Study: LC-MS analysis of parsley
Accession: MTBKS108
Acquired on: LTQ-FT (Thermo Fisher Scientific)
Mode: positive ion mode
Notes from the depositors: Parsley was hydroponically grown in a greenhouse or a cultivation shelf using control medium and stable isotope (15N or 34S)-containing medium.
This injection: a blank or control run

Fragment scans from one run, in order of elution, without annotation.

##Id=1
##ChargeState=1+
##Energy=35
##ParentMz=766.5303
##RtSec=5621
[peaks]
335.2687 <11>
353.0807 <4>
576.6400 <5>
579.4405 <7>
622.9089 <5>
705.1724 <11>
706.4977 <6>
748.7079 <20>
749.3602 <100>

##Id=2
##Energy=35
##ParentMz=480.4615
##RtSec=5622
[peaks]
169.1962 <25>
355.7156 <25>
392.2652 <28>
408.7068 <60>
421.4434 <31>
423.1499 <45>
436.3563 <33>
445.0588 <23>
462.3087 <100>
463.2586 <39>

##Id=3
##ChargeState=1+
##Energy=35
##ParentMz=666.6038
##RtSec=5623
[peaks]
311.2585 <17>
432.8751 <20>
434.2554 <22>
457.9624 <21>
606.1024 <45>
610.5599 <20>
630.0753 <18>
631.3328 <19>
648.2072 <100>
649.2766 <47>

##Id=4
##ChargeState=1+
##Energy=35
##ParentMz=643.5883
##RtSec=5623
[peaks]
297.2267 <27>
383.3217 <32>
409.3266 <34>
500.6079 <24>
557.1896 <30>
559.3065 <25>
577.1114 <24>
583.3129 <33>
586.7720 <22>
626.8179 <100>

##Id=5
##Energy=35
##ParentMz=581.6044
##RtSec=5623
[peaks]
367.3749 <17>
407.3518 <23>
409.0941 <31>
433.3696 <27>
493.0635 <20>
521.4193 <84>
523.1625 <42>
535.3175 <31>
563.4741 <100>
564.5207 <32>

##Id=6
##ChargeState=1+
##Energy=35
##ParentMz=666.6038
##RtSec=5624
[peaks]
299.0612 <15>
335.0930 <23>
359.4136 <24>
367.6519 <15>
423.3096 <26>
435.5137 <15>
521.0292 <15>
607.3254 <17>
632.0919 <40>
649.4621 <100>

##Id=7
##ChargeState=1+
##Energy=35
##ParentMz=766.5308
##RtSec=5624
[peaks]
291.2645 <11>
334.8113 <5>
353.1432 <4>
748.6378 <28>
749.3936 <100>

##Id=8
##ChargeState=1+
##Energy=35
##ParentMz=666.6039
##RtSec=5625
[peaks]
252.1253 <22>
311.1952 <40>
324.2823 <23>
380.2637 <22>
423.3717 <33>
550.3392 <24>
551.9472 <24>
635.3126 <27>
648.3201 <100>
649.6879 <34>

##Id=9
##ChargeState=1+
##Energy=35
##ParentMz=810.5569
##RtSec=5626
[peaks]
291.1920 <6>
309.1764 <5>
335.0763 <6>
353.0036 <8>
573.5248 <4>
749.3112 <6>
793.1998 <100>

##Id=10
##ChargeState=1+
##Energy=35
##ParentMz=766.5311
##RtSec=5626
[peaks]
291.2782 <10>
748.5489 <6>
749.2885 <100>

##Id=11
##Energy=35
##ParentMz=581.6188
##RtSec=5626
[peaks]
267.1338 <28>
325.3433 <24>
337.2895 <24>
365.2260 <34>
391.2540 <31>
493.4937 <42>
521.3376 <28>
545.3281 <34>
563.3039 <100>
563.9206 <37>

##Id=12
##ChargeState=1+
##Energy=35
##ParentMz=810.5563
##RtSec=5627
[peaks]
291.2930 <11>
667.3636 <7>
793.1528 <100>

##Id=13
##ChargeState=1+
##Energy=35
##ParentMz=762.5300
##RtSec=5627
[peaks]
366.3234 <48>
444.4396 <75>
457.3864 <65>
495.2426 <100>
620.5301 <54>
706.5924 <58>
716.6143 <54>
719.1000 <51>
744.2978 <60>
745.1318 <93>

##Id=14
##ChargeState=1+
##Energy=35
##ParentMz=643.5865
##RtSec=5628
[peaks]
498.2546 <44>
514.1647 <38>
549.3422 <38>
576.8831 <38>
591.3188 <46>
593.0901 <37>
598.2950 <65>
609.2464 <38>
626.3583 <100>
627.2252 <77>

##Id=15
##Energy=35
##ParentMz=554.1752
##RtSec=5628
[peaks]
307.3120 <45>
335.3579 <36>
379.1672 <43>
381.2150 <43>
393.3298 <50>
493.9046 <35>
495.0291 <38>
517.5191 <43>
535.2693 <89>
536.3363 <100>

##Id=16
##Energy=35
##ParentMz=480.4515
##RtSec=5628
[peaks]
321.1195 <19>
392.4254 <27>
418.2255 <17>
420.3896 <35>
424.2924 <15>
426.4436 <13>
436.5077 <20>
462.3788 <100>
463.4603 <21>
471.7881 <39>

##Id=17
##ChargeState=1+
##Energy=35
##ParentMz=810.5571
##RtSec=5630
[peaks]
291.2026 <11>
309.1233 <4>
334.9412 <5>
792.7668 <17>
793.3802 <100>

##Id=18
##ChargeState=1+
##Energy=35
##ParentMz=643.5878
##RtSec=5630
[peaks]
279.2504 <29>
396.3386 <29>
433.4910 <30>
531.2862 <31>
569.5541 <41>
584.3143 <43>
595.3284 <30>
608.4673 <37>
626.3685 <96>
627.2971 <100>

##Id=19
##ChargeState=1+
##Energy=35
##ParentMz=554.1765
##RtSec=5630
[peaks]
321.2571 <32>
421.2985 <32>
465.2905 <46>
493.3616 <100>
494.3063 <41>
495.2952 <30>
507.3434 <29>
519.1871 <41>
535.3268 <84>
536.2187 <51>

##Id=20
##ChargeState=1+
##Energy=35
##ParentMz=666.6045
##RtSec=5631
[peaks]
293.1180 <23>
421.4551 <26>
435.4321 <25>
477.3765 <25>
550.5311 <21>
553.4703 <25>
593.5017 <46>
607.3284 <71>
649.3533 <100>
650.4819 <47>

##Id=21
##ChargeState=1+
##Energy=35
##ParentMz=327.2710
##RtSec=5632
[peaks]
228.1971 <4>
250.3027 <6>
282.3054 <5>
292.3096 <7>
296.9765 <5>
310.1731 <100>
311.0803 <4>

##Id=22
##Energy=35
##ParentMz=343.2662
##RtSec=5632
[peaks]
123.0215 <4>
249.2776 <5>
301.1646 <6>
307.3531 <9>
325.1337 <100>

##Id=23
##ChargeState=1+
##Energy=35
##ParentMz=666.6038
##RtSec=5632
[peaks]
369.3301 <34>
395.4366 <33>
461.5153 <35>
521.4347 <25>
553.6029 <27>
607.3511 <86>
631.2933 <40>
639.6913 <61>
649.1182 <100>
650.2048 <36>

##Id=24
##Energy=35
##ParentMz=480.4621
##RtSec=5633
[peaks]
337.4147 <19>
350.2986 <19>
393.4247 <29>
420.2232 <51>
434.7644 <23>
438.8017 <18>
452.4489 <19>
453.1683 <24>
462.3615 <100>
463.0967 <49>

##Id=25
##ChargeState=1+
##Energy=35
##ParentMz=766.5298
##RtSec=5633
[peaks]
324.3942 <8>
335.1623 <7>
473.9925 <11>
555.5897 <8>
595.4550 <23>
706.3055 <9>
707.6870 <8>
709.6232 <8>
749.4711 <40>
750.3868 <100>

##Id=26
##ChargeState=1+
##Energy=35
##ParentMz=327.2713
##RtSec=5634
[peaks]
129.0320 <5>
214.0623 <5>
228.1665 <4>
250.2352 <7>
292.1411 <4>
297.0505 <5>
310.1743 <100>

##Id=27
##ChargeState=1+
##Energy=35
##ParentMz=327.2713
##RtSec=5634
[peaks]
183.0284 <7>
197.1517 <4>
250.8818 <15>
252.9298 <16>
255.1328 <13>
269.0990 <4>
283.1617 <4>
293.2827 <6>
298.2814 <4>
311.1891 <100>

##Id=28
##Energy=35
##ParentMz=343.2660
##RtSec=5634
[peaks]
109.0057 <10>
110.9635 <9>
123.0350 <11>
160.9939 <11>
249.2464 <7>
255.1657 <23>
297.1900 <9>
301.0367 <9>
307.2535 <11>
324.8039 <100>

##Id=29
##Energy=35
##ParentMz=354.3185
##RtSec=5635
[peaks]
295.1772 <8>
313.3119 <100>
331.0920 <55>
336.2803 <91>
337.2930 <6>

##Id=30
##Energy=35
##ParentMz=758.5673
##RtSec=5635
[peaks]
281.1001 <67>
353.2566 <57>
403.3515 <85>
674.5241 <92>
696.5330 <78>
722.4263 <69>
730.0892 <70>
740.7700 <70>
741.5963 <98>
742.7249 <100>

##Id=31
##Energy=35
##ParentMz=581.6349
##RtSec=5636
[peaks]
209.1584 <32>
347.2106 <26>
379.2748 <43>
423.3354 <26>
451.0674 <38>
493.3832 <56>
494.1614 <29>
507.3188 <36>
521.1349 <69>
563.3946 <100>

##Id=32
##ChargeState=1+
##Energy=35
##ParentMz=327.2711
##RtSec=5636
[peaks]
181.1138 <7>
183.1203 <4>
185.1670 <4>
249.2635 <5>
250.8292 <8>
252.9272 <14>
255.0902 <12>
293.2915 <7>
298.1246 <6>
311.1768 <100>

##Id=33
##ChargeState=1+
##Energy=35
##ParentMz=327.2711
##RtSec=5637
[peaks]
214.2148 <5>
228.1368 <7>
250.2859 <5>
310.1272 <100>

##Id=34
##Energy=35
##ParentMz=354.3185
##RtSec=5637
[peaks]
295.0944 <12>
313.2358 <100>
331.0531 <40>
336.2192 <89>
337.2274 <4>

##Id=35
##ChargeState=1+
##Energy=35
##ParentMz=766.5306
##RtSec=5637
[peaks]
291.2599 <9>
521.4844 <11>
530.1826 <7>
595.3918 <37>
624.3625 <8>
661.6181 <8>
707.4355 <8>
731.0008 <7>
749.8383 <69>
750.4771 <100>

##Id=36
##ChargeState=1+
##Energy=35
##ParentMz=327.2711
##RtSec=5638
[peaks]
137.0130 <8>
183.0010 <5>
229.2624 <6>
251.0060 <13>
252.9030 <19>
255.1875 <12>
293.1676 <7>
297.3347 <6>
298.2523 <7>
311.3110 <100>

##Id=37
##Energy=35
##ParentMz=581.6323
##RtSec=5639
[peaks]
321.3840 <16>
335.1829 <20>
419.4012 <16>
465.2940 <20>
493.3741 <18>
521.1939 <28>
522.2986 <12>
523.5140 <20>
545.4276 <18>
563.4524 <100>

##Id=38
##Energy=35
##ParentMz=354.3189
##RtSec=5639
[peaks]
295.3037 <5>
313.1282 <100>
331.0578 <39>
336.2712 <83>

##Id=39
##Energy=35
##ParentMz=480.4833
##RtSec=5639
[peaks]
242.0396 <22>
267.2040 <21>
393.3646 <19>
420.2776 <54>
422.2645 <19>
423.1189 <28>
435.5232 <21>
445.3072 <21>
462.2570 <100>
463.1043 <36>

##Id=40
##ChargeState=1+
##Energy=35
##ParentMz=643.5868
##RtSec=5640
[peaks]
327.1250 <16>
383.3652 <15>
455.1855 <14>
553.4105 <16>
564.0554 <13>
569.1580 <16>
583.4263 <20>
587.5191 <15>
625.5316 <100>
626.5253 <18>

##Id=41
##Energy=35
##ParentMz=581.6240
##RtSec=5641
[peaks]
379.4086 <26>
409.2114 <25>
411.3647 <27>
433.4020 <34>
437.3000 <34>
467.1708 <29>
493.2311 <26>
521.3082 <91>
563.5432 <100>
564.7842 <38>

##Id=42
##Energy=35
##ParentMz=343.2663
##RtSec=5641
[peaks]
123.0667 <4>
307.2407 <6>
325.0883 <100>
325.9433 <4>

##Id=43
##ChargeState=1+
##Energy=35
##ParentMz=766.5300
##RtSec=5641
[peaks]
292.3655 <6>
309.1596 <5>
479.4315 <6>
491.4471 <9>
595.5233 <13>
707.5226 <11>
721.5439 <10>
733.6315 <5>
749.4870 <27>
750.3339 <100>

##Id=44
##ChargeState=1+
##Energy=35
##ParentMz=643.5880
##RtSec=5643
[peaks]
237.1183 <31>
307.2953 <31>
325.3909 <40>
327.1382 <42>
455.1777 <31>
527.2814 <38>
597.0653 <31>
608.0845 <34>
625.3702 <100>
626.1487 <34>

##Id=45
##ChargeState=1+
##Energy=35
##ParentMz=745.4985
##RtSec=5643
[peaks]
406.3538 <29>
489.3862 <44>
573.3740 <37>
587.7150 <31>
589.8036 <35>
592.7233 <27>
685.5225 <93>
687.4786 <69>
709.4796 <39>
727.2833 <100>

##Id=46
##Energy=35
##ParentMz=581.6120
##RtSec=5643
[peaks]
365.2017 <36>
451.4051 <47>
463.3934 <30>
479.3309 <26>
493.1618 <24>
503.5535 <27>
507.3011 <56>
521.5017 <78>
523.3162 <25>
563.3005 <100>

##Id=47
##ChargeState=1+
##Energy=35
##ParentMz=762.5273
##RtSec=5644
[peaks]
367.4288 <35>
451.4766 <45>
477.4521 <39>
633.3884 <47>
689.3871 <59>
703.7408 <58>
705.5157 <39>
719.3904 <54>
745.6855 <100>
747.5508 <44>

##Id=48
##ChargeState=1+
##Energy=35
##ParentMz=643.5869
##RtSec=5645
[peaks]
297.1902 <56>
363.4040 <62>
399.1209 <49>
439.4509 <65>
499.1546 <66>
511.4066 <55>
599.3182 <58>
608.0928 <79>
625.7578 <100>
626.5584 <61>

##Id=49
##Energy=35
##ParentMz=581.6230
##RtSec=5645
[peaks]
279.1892 <25>
335.2664 <35>
337.1009 <26>
393.2101 <46>
449.0940 <31>
477.3741 <36>
521.3399 <83>
523.3688 <40>
563.3270 <100>
564.2847 <37>

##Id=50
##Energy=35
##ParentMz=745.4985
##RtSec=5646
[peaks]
252.8584 <27>
449.4996 <23>
497.5654 <47>
499.1891 <22>
555.3841 <25>
573.3308 <35>
589.6131 <25>
685.4055 <18>
687.6135 <27>
727.6731 <100>

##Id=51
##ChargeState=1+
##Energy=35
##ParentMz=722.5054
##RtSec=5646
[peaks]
291.2033 <11>
335.1221 <6>
494.5712 <5>
579.1457 <5>
617.5195 <4>
705.2136 <100>

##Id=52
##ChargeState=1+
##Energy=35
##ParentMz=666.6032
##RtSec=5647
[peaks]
307.3766 <16>
448.4418 <18>
475.5012 <13>
552.0914 <14>
581.5937 <14>
608.3182 <19>
630.7831 <27>
635.3873 <19>
648.4937 <100>
649.4316 <30>

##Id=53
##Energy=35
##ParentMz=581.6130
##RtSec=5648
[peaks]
293.1545 <19>
325.2939 <24>
449.1631 <26>
451.4612 <19>
479.4120 <22>
480.3845 <38>
481.1981 <23>
521.3043 <52>
563.4520 <100>
564.4335 <31>

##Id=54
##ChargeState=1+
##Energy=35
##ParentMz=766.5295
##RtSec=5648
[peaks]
291.1001 <12>
309.0395 <6>
335.2076 <6>
425.4592 <4>
664.3708 <5>
716.3156 <5>
730.7993 <4>
749.2026 <100>

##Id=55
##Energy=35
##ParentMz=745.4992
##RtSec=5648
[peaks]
220.8899 <25>
447.4631 <22>
459.1993 <29>
509.3673 <25>
539.3809 <21>
597.6257 <22>
657.5830 <27>
687.6176 <24>
726.4848 <31>
727.6292 <100>

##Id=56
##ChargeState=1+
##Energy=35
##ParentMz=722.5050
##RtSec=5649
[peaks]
291.1916 <18>
334.8689 <6>
578.9481 <5>
704.2424 <13>
705.1816 <100>

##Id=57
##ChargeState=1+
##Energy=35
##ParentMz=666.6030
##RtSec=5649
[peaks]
311.2736 <19>
321.9645 <23>
553.7376 <20>
579.7188 <19>
599.6548 <17>
603.6608 <18>
606.5375 <41>
631.3036 <34>
648.4659 <100>
649.3869 <29>

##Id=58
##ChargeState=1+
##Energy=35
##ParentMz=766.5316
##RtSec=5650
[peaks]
291.2363 <14>
335.3164 <4>
661.4428 <8>
705.1456 <5>
748.7045 <14>
749.3193 <100>

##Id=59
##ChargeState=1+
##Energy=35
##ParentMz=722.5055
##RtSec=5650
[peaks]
291.2262 <14>
661.3387 <5>
705.1215 <100>
705.7772 <4>

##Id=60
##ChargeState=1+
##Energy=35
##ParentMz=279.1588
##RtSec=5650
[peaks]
94.9927 <23>
110.0253 <23>
124.0003 <25>
148.9342 <100>
167.0930 <23>
205.1252 <74>
221.2114 <85>
233.0978 <31>
235.0033 <29>
261.3024 <68>
